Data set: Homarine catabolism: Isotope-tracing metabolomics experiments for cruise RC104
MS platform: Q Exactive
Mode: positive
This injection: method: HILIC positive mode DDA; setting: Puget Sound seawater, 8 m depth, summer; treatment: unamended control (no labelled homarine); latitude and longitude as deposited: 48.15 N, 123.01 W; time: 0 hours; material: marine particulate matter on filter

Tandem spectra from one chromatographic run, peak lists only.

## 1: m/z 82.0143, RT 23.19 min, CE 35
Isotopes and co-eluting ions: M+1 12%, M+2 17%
71.0298	100
77.0090	3
80.0350	23
82.0144	5

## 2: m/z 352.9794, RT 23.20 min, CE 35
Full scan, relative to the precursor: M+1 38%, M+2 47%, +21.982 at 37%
67.0323	8
69.9787	7
72.9105	8
106.8806	7
134.0577	7
170.8442	7
174.2132	7
192.9895	58
211.0000	49
214.0371	100
216.0055	48
234.0159	30
239.0216	14
257.9341	11
301.9756	16
308.8871	8
310.1204	7
326.8854	23

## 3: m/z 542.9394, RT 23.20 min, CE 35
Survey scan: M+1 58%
63.2146	38
68.2562	43
79.9381	41
141.6248	43
144.5791	54
182.5416	42
219.4001	51
226.5286	39
291.9598	100
348.3649	47

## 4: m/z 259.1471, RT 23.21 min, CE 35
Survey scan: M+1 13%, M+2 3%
79.9150	15
98.0314	18
180.0888	18
191.9568	38
194.9777	32
203.9864	19
209.9675	53
211.9571	20
212.9757	83
212.9884	100
220.0272	40
220.0383	34
232.9836	20
235.9918	52
236.0043	54
248.9437	22
253.9792	30

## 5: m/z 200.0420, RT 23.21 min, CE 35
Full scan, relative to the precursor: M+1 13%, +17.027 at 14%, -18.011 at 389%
132.9660	17
134.0126	12
134.9634	7
134.9990	9
135.9919	14
135.9998	47
150.9764	48
152.9743	12
153.0095	13
154.0101	54
159.0157	60
168.9874	16
176.0257	12
176.9807	11
176.9888	9
177.0263	100
194.9870	38
200.0428	8

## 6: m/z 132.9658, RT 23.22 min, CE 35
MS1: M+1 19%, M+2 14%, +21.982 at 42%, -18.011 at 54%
66.9224	25
72.0815	100
83.0604	18
101.0558	18

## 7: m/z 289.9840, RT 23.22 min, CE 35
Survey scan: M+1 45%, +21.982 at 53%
73.0886	63
158.0156	72
176.0255	100
226.9628	57
266.9578	87

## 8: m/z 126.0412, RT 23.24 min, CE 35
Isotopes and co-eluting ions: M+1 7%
84.9602	19
85.0515	20
100.0247	9
101.0254	87
102.0223	63
103.0194	15
103.0256	63
118.0355	9
119.0357	60
120.0144	20
120.0328	51
120.8698	6
121.0151	100
121.0358	37

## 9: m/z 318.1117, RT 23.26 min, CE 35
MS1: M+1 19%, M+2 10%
146.0661	4
218.0432	8
219.0173	12
224.9440	3
230.0330	11
248.0437	43
254.0330	22
268.0486	9
268.9449	3
270.0644	13
272.0438	14
272.0801	13
286.0599	4
288.0751	13
290.0905	73
295.0958	71
313.1064	100
318.1119	7

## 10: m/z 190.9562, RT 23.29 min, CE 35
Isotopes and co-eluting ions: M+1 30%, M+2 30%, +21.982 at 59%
121.0235	2
154.9351	3
178.8930	2
190.9563	100

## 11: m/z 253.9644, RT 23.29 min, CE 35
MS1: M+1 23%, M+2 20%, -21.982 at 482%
85.0997	3
108.9647	3
138.1115	3
172.9559	4
194.8980	3
212.9382	100
230.9487	98
234.7505	3
248.9466	47
253.9659	4

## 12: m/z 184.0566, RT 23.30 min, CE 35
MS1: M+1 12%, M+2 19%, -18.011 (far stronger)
100.0247	14
117.0511	52
118.0351	42
135.0615	52
136.0455	34
136.9964	34
137.9973	80
138.0430	9
143.0303	30
143.0485	15
155.0069	41
156.0078	100
161.0132	28
161.0407	83
161.0590	21
178.0226	8
179.0239	52
179.0513	34
